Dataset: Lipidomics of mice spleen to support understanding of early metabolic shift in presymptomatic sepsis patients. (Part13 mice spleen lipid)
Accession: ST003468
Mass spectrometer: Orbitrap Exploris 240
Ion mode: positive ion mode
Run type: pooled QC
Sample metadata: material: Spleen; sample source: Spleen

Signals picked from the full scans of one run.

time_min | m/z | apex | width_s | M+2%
10.41 | 862.251 | 1.3e7 | 8 | 65
10.42 | 818.194 | 1.4e7 | 10 | -
10.44 | 834.220 | 1.9e8 | 10 | 67
10.44 | 819.192 | 1.2e7 | 8 | -
10.45 | 817.193 | 1.9e7 | 10 | -
10.46 | 202.078 | 3.7e7 | 12 | -
10.46 | 1000.178 | 1.1e7 | 12 | -
10.46 | 998.180 | 9.6e6 | 12 | -
10.47 | 1041.337 | 1.5e7 | 14 | -
10.48 | 1055.352 | 5.8e7 | 13 | 52
10.48 | 1020.219 | 1.1e7 | 12 | -
10.48 | 1019.217 | 1.0e7 | 13 | -
10.48 | 359.028 | 9.4e6 | 12 | 22
10.49 | 998.289 | 2.0e9 | 12 | 89
10.49 | 964.253 | 1.2e7 | 8 | -
10.49 | 1000.425 | 1.2e7 | 12 | 36
10.49 | 1043.339 | 7.6e6 | 14 | 43
10.50 | 1030.319 | 1.4e7 | 15 | -
10.50 | 355.070 | 9.0e6 | 12 | 25
10.50 | 299.062 | 7.8e6 | 12 | -
10.52 | 1054.351 | 5.2e7 | 14 | -
10.52 | 1021.216 | 1.0e7 | 13 | 45
10.52 | 963.251 | 9.9e6 | 11 | -
10.52 | 999.181 | 9.4e6 | 12 | -
10.53 | 768.554 | 6.5e7 | 11 | -
10.53 | 1040.334 | 1.6e7 | 14 | -
10.53 | 1042.338 | 1.4e7 | 14 | -
10.53 | 268.978 | 7.4e6 | 10 | -
10.54 | 1026.320 | 5.2e7 | 14 | 88
10.56 | 736.543 | 1.5e8 | 10 | 14
10.56 | 764.574 | 7.4e6 | 9 | 20
10.57 | 663.454 | 3.7e7 | 10 | -
10.58 | 680.480 | 2.6e7 | 10 | 12
10.58 | 708.512 | 1.5e7 | 10 | -
10.60 | 722.528 | 9.0e6 | 8 | -
10.61 | 709.515 | 7.9e6 | 10 | -
10.70 | 984.237 | 4.1e7 | 10 | 85
10.90 | 834.220 | 2.4e7 | 11 | 69
10.90 | 720.590 | 2.2e7 | 14 | 12
10.96 | 744.554 | 1.0e7 | 11 | 13
10.97 | 812.616 | 7.7e6 | 12 | 15
11.03 | 752.559 | 1.1e7 | 11 | 13
11.12 | 746.606 | 3.4e7 | 14 | 11
11.18 | 1044.203 | 2.3e7 | 27 | 95
11.41 | 834.220 | 9.7e7 | 10 | 68
11.44 | 712.289 | 1.7e7 | 10 | 44
11.80 | 1044.204 | 1.7e7 | 17 | 92
11.94 | 752.559 | 1.4e7 | 13 | 13
12.12 | 984.237 | 3.4e7 | 12 | 87
12.12 | 1012.268 | 1.1e7 | 12 | 84
12.17 | 762.601 | 1.8e7 | 14 | 13
12.17 | 908.239 | 1.0e7 | 12 | 76
12.20 | 1047.202 | 9.6e6 | 12 | -
12.21 | 1044.203 | 1.6e7 | 12 | 94
12.28 | 684.203 | 4.2e7 | 10 | 50
12.52 | 668.263 | 7.9e6 | 11 | 42
12.56 | 892.299 | 5.4e8 | 10 | 72
12.56 | 920.329 | 2.2e7 | 12 | 64
12.56 | 811.669 | 1.5e7 | 12 | 16
12.56 | 948.361 | 1.2e7 | 10 | 72
12.57 | 788.616 | 1.4e7 | 29 | 15
12.68 | 908.238 | 3.7e7 | 10 | 81
12.77 | 1040.299 | 1.5e7 | 13 | 98
12.81 | 1012.268 | 1.4e7 | 14 | 87
12.81 | 818.279 | 7.5e6 | 12 | 61
13.05 | 984.237 | 6.5e7 | 9 | 87
13.10 | 908.239 | 8.2e6 | 6 | 81
13.14 | 774.253 | 9.1e7 | 4 | 61
13.14 | 667.177 | 3.2e7 | 4 | 46
13.14 | 757.227 | 2.3e7 | 4 | 54
13.18 | 1095.235 | 2.2e7 | 4 | 36
13.18 | 355.070 | 1.4e7 | 5 | 17
13.18 | 203.086 | 9.2e6 | 5 | -
13.19 | 1072.308 | 2.9e9 | 5 | 100
13.19 | 1128.370 | 9.9e7 | 5 | 99
13.19 | 202.078 | 4.3e7 | 5 | -
13.19 | 1073.461 | 2.1e7 | 5 | 60
13.19 | 1073.187 | 1.9e7 | 5 | 65
13.19 | 1093.236 | 1.9e7 | 4 | -
13.19 | 1114.351 | 1.9e7 | 6 | -
13.19 | 299.062 | 1.2e7 | 5 | -
13.19 | 359.028 | 1.2e7 | 5 | 28
13.19 | 1037.270 | 1.1e7 | 4 | 108
13.19 | 268.979 | 9.6e6 | 5 | -
13.19 | 1081.259 | 9.2e6 | 3 | -
13.19 | 1073.112 | 7.4e6 | 4 | -
13.20 | 1100.337 | 4.2e7 | 6 | 95
13.21 | 968.210 | 1.3e7 | 4 | 56
13.21 | 967.210 | 1.2e7 | 4 | -
13.21 | 746.570 | 1.1e7 | 4 | -
13.23 | 1040.300 | 5.0e7 | 3 | 81
13.24 | 848.272 | 2.0e8 | 4 | 68
13.24 | 1059.256 | 1.4e7 | 5 | 58
13.24 | 1058.254 | 1.3e7 | 8 | -
13.24 | 1012.267 | 9.5e6 | 8 | 75
13.24 | 636.557 | 9.2e6 | 5 | -
13.29 | 774.253 | 1.5e7 | 5 | 55
13.30 | 984.237 | 8.8e7 | 8 | 86
13.32 | 536.613 | 8.4e6 | 4 | -
13.38 | 908.239 | 2.8e7 | 4 | 76
